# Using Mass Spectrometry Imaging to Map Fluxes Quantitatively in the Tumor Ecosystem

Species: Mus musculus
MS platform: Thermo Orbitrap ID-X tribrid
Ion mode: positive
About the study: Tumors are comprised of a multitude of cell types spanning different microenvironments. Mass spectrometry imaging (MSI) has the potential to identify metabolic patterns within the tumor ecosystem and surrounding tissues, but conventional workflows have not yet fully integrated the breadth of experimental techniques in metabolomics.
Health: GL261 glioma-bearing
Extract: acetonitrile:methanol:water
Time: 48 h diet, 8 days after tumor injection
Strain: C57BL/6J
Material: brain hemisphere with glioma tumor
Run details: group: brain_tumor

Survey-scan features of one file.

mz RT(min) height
445.394 0.76 7.6e5
795.613 0.76 7.5e5
472.436 0.76 7.1e5
106.844 0.76 7.1e5
663.453 0.76 4.7e5
111.101 0.76 4.6e5
790.539 0.76 4.0e5
767.534 0.76 3.0e5
796.585 0.76 2.9e5
91.054 0.76 2.3e5
746.570 0.76 2.1e5
760.585 0.78 2.4e7
734.570 0.78 7.5e6
464.358 0.78 7.0e6
763.595 0.78 5.6e6
782.570 0.78 5.3e6
427.365 0.78 4.0e6
786.601 0.78 2.6e6
785.581 0.78 2.1e6
758.570 0.78 2.0e6
773.629 0.78 1.5e6
771.622 0.78 1.4e6
813.611 0.78 1.4e6
774.632 0.78 1.4e6
732.554 0.78 1.3e6
770.618 0.78 1.3e6
768.612 0.78 1.3e6
769.615 0.78 1.2e6
767.608 0.78 1.1e6
84.509 0.78 9.0e5
777.642 0.78 8.2e5
794.609 0.78 5.8e5
791.599 0.78 5.6e5
118.065 0.78 5.4e5
724.528 0.78 5.0e5
706.538 0.78 4.5e5
315.247 0.78 4.3e5
818.609 0.78 3.7e5
113.059 0.78 3.4e5
819.612 0.78 3.3e5
458.384 0.78 3.2e5
740.522 0.78 2.8e5
744.603 0.78 2.5e5
816.621 0.78 2.2e5
824.649 0.78 2.1e5
107.095 0.78 2.0e5
728.559 0.78 1.8e5
413.362 0.78 1.5e5
267.172 0.81 5.5e5
760.555 0.81 4.5e5
203.125 0.81 3.3e5
743.598 0.81 2.7e5
751.626 0.81 1.8e5
321.227 0.84 2.9e5
348.202 0.87 1.2e6
731.606 0.87 7.3e5
392.228 0.87 5.5e5
833.588 0.87 4.8e5
729.591 0.87 4.6e5
171.138 0.87 3.3e5
98.984 0.87 2.3e5
304.175 0.87 1.7e5
741.593 0.87 1.7e5
799.625 0.87 1.4e5
787.585 0.87 1.3e5
415.212 0.90 3.9e6
432.238 0.90 1.9e6
608.385 0.90 1.7e6
652.412 0.90 1.5e6
696.438 0.90 1.1e6
401.262 0.90 8.0e5
379.249 0.90 7.8e5
740.464 0.90 6.7e5
113.060 0.90 6.7e5
370.735 0.90 4.7e5
250.119 0.90 4.1e5
423.275 0.90 3.3e5
247.154 0.90 3.1e5
338.254 0.90 2.9e5
784.490 0.90 2.8e5
745.607 0.90 2.7e5
445.288 0.90 2.4e5
119.086 0.90 2.1e5
703.575 0.90 2.0e5
324.202 0.90 2.0e5
739.586 0.90 1.9e5
118.065 0.90 1.6e5
392.749 0.90 1.4e5
725.531 0.90 1.4e5
170.056 0.90 1.1e5
782.658 0.90 1.1e5
371.237 0.90 1.0e5
79.041 0.90 8.5e4
564.359 0.92 1.9e6
315.134 0.92 4.0e5
245.059 0.92 2.9e5
309.227 0.92 1.6e5
520.333 0.95 2.1e6
251.185 0.95 4.6e5
526.293 0.95 3.2e5
400.342 0.98 2.5e6
476.307 0.98 2.0e6
426.358 0.98 2.0e6
432.280 0.98 1.6e6
424.342 0.98 1.4e6
388.254 0.98 1.1e6
524.371 0.98 9.8e5
398.327 0.98 8.9e5
522.356 0.98 6.2e5
486.435 0.98 5.5e5
527.381 0.98 4.8e5
526.378 0.98 3.3e5
210.170 0.98 3.0e5
525.365 0.98 2.8e5
209.138 0.98 2.6e5
268.175 0.98 2.5e5
505.370 0.98 2.5e5
408.369 0.98 2.4e5
412.383 0.98 2.4e5
448.342 0.98 2.2e5
422.327 0.98 2.2e5
253.165 0.98 2.2e5
410.376 0.98 2.2e5
406.362 0.98 2.0e5
404.356 0.98 1.9e5
407.366 0.98 1.9e5
482.324 0.98 1.8e5
544.340 0.98 1.8e5
509.383 0.98 1.7e5
568.339 0.98 1.7e5
502.293 0.98 1.7e5
473.264 0.98 1.5e5
529.388 0.98 1.4e5
414.389 0.98 1.3e5
513.397 0.98 1.3e5
371.227 0.98 1.2e5
413.386 0.98 1.1e5
512.393 0.98 1.0e5
536.411 0.98 8.8e4
485.420 0.98 8.7e4
193.143 1.01 7.3e6
496.340 1.01 2.2e6
117.091 1.01 1.7e6
193.141 1.01 1.1e6
499.350 1.01 9.8e5
372.311 1.01 8.8e5
344.228 1.01 7.3e5
117.090 1.01 3.6e5
122.096 1.01 3.4e5
327.201 1.01 2.8e5
504.367 1.01 2.3e5
396.311 1.01 2.2e5
503.363 1.01 2.1e5
394.295 1.01 2.1e5
508.380 1.01 2.0e5
409.372 1.01 1.9e5
506.373 1.01 1.8e5
215.125 1.01 1.8e5
510.387 1.01 1.7e5
507.377 1.01 1.7e5
511.390 1.01 1.7e5
405.359 1.01 1.7e5
403.352 1.01 1.7e5
429.376 1.01 1.2e5
411.379 1.01 1.2e5
115.075 1.01 1.0e5
380.337 1.01 8.5e4
239.149 1.04 7.8e6
283.175 1.04 2.4e6
300.202 1.04 1.3e6
256.175 1.04 6.7e5
370.295 1.04 5.4e5
502.360 1.04 2.5e5
368.280 1.04 1.6e5
414.322 1.04 1.5e5
442.353 1.04 1.4e5
81.045 1.04 1.2e5
416.337 1.04 1.2e5
166.086 1.04 1.1e5
118.065 1.04 8.8e4
89.060 1.06 1.2e6
133.086 1.06 9.6e5
89.059 1.06 3.8e5
195.119 1.06 3.5e5
151.095 1.06 2.9e5
133.084 1.06 2.1e5
312.202 1.06 1.2e5
232.154 1.09 5.6e5
171.112 1.09 2.7e5
616.177 1.09 2.2e5
114.091 1.12 1.9e6
212.095 1.12 9.1e5
144.982 1.12 7.3e5
146.980 1.12 3.2e5
194.085 1.12 9.7e4
144.981 1.12 9.6e4
530.442 1.15 2.1e5
123.055 1.22 2.2e6
123.055 1.25 2.3e6
123.054 1.25 4.1e5
80.049 1.25 9.2e4
123.055 1.31 2.5e6
81.045 1.40 1.4e5
92.037 1.44 7.0e5
122.096 1.44 1.7e5
122.096 1.56 7.7e5
91.029 1.59 1.4e5
122.095 1.72 2.9e5
122.096 1.75 1.4e6
92.037 1.75 7.6e5
114.066 1.75 9.5e4
524.371 1.78 2.9e5
400.342 1.78 2.6e5
522.356 1.78 1.4e5
482.324 1.78 1.3e5
527.381 1.78 1.2e5
424.342 1.78 1.2e5
398.327 1.78 1.1e5
502.360 1.78 1.0e5
144.982 1.78 9.8e4
505.370 1.78 8.8e4
496.340 1.81 9.5e5
499.350 1.81 4.2e5
372.311 1.81 1.8e5
136.112 1.81 1.6e5
370.295 1.81 1.5e5
130.086 1.81 1.0e5
503.363 1.81 9.2e4
91.054 1.81 9.0e4
300.290 1.81 8.9e4
506.373 1.81 8.5e4
507.377 1.81 8.5e4
123.054 1.84 1.4e6
124.059 1.84 5.3e5
242.284 1.84 2.6e5
635.159 1.84 2.6e5
636.166 1.84 2.4e5
316.248 1.84 1.8e5
344.280 1.84 1.7e5
386.290 1.84 1.4e5
314.150 1.84 1.4e5
342.264 1.84 1.0e5
298.097 1.87 2.9e5
260.186 1.90 2.5e5
134.027 1.90 1.4e5
250.093 1.93 9.1e4
220.118 1.96 1.5e6
220.115 1.99 2.1e5
91.029 2.02 1.6e5
79.042 2.08 1.7e5
246.166 2.14 2.1e5
246.170 2.17 1.7e6
92.037 2.20 7.5e5
123.055 2.25 1.1e5
141.065 2.29 9.0e4
81.045 2.32 1.8e5
79.042 2.32 1.8e5
141.066 2.35 2.0e5
91.029 2.35 1.7e5
79.042 2.41 1.8e5
92.036 2.41 1.4e5
137.065 2.51 1.6e5
136.060 2.54 1.7e5
268.099 2.60 9.2e5
268.097 2.60 2.6e5
272.113 2.60 1.9e5
361.139 2.60 1.5e5
273.114 2.60 1.1e5
232.154 2.63 2.4e6
137.065 2.63 8.4e5
273.116 2.63 5.8e5
277.134 2.63 2.7e5
269.101 2.63 2.4e5
201.039 2.63 1.3e5
140.075 2.63 1.0e5
268.104 2.66 1.2e7
273.121 2.66 5.8e6
136.062 2.66 4.0e6
271.114 2.66 2.3e6
274.124 2.66 2.2e6
272.117 2.66 2.1e6
275.127 2.66 1.6e6
92.037 2.66 9.2e5
276.131 2.66 8.3e5
136.060 2.66 5.5e5
139.072 2.66 2.7e5
122.096 2.66 1.6e5
173.477 2.66 1.2e5
114.066 2.78 9.9e5
92.037 2.78 7.4e5
114.065 2.78 1.7e5
114.066 2.84 2.0e6
114.065 2.84 3.6e5
81.045 3.03 1.8e5
91.029 3.03 1.5e5
137.045 3.03 1.5e5
92.037 3.06 7.9e5
122.096 3.06 1.7e5
79.042 3.09 1.9e5
218.135 3.16 9.4e4
141.059 3.22 1.5e5
241.155 3.22 8.4e4
137.046 3.25 4.9e6
218.139 3.25 1.4e6
140.056 3.25 5.3e5
218.135 3.28 2.0e5
137.046 3.31 5.2e6
141.059 3.31 2.3e5
138.049 3.34 1.5e6
137.044 3.34 8.6e5
166.086 3.40 1.2e5
120.081 3.44 3.1e5
91.029 3.44 1.4e5
166.086 3.56 3.6e6
166.084 3.56 4.9e5
103.053 3.56 1.3e5
191.094 3.56 9.6e4
192.097 3.56 9.2e4
120.081 3.59 6.1e6
120.079 3.59 1.0e6
103.054 3.62 9.8e5
118.065 3.66 5.9e5
103.053 3.66 2.4e5
92.037 3.69 6.5e5
121.084 3.69 5.3e5
781.256 3.69 1.5e5
118.064 3.69 1.4e5
304.300 3.69 1.0e5
76.076 3.69 9.3e4
112.051 3.72 2.8e5
118.086 3.75 1.8e5
103.054 3.78 3.9e5
92.037 3.81 7.7e5
112.051 3.81 3.5e5
616.177 3.81 2.3e5
79.042 3.81 1.7e5
81.045 3.81 1.6e5
121.085 3.81 1.0e5
144.982 3.81 9.9e4
118.086 3.85 1.9e6
171.113 3.85 9.2e4
262.165 3.88 4.9e5
157.061 3.88 1.3e5
204.123 4.00 3.9e7
118.086 4.00 2.6e7
118.085 4.00 4.8e6
86.096 4.00 1.5e6
86.096 4.00 3.4e5
137.044 4.00 1.7e5
85.028 4.00 1.0e5
132.102 4.03 5.3e6
132.100 4.03 7.8e5
85.028 4.03 6.8e5
118.084 4.03 6.5e5
173.478 4.03 3.5e5
205.122 4.03 2.4e5
145.049 4.03 1.3e5
204.114 4.03 1.2e5
235.165 4.03 9.6e4
118.082 4.03 8.6e4
86.096 4.06 2.2e6
119.089 4.06 1.4e6
140.056 4.06 3.0e5
141.059 4.06 1.4e5
144.102 4.06 1.3e5
118.091 4.06 9.9e4
204.118 4.09 8.3e5
132.099 4.09 1.0e5
138.043 4.09 8.5e4
137.046 4.12 9.5e6
137.044 4.12 1.4e6
132.100 4.12 5.9e5
119.088 4.12 1.7e5
140.056 4.15 8.3e5
274.105 4.15 2.4e5
542.185 4.15 1.3e5
272.098 4.15 1.1e5
537.169 4.15 9.6e4
544.192 4.15 9.4e4
269.088 4.18 4.1e5
141.059 4.18 3.1e5
275.108 4.18 9.6e4
273.101 4.18 8.8e4
543.189 4.18 8.4e4
138.049 4.21 2.3e6
92.037 4.21 6.0e5
132.102 4.27 3.2e6
87.100 4.30 9.3e4
248.145 4.33 2.1e5
152.057 4.33 1.1e5
783.248 4.33 1.0e5
212.092 4.33 1.0e5
81.045 4.36 1.4e5
248.149 4.39 2.1e6
138.055 4.39 4.6e5
338.050 4.39 1.1e5
713.067 4.39 9.1e4
248.145 4.42 2.9e5
150.056 4.45 3.3e5
133.030 4.45 1.3e5
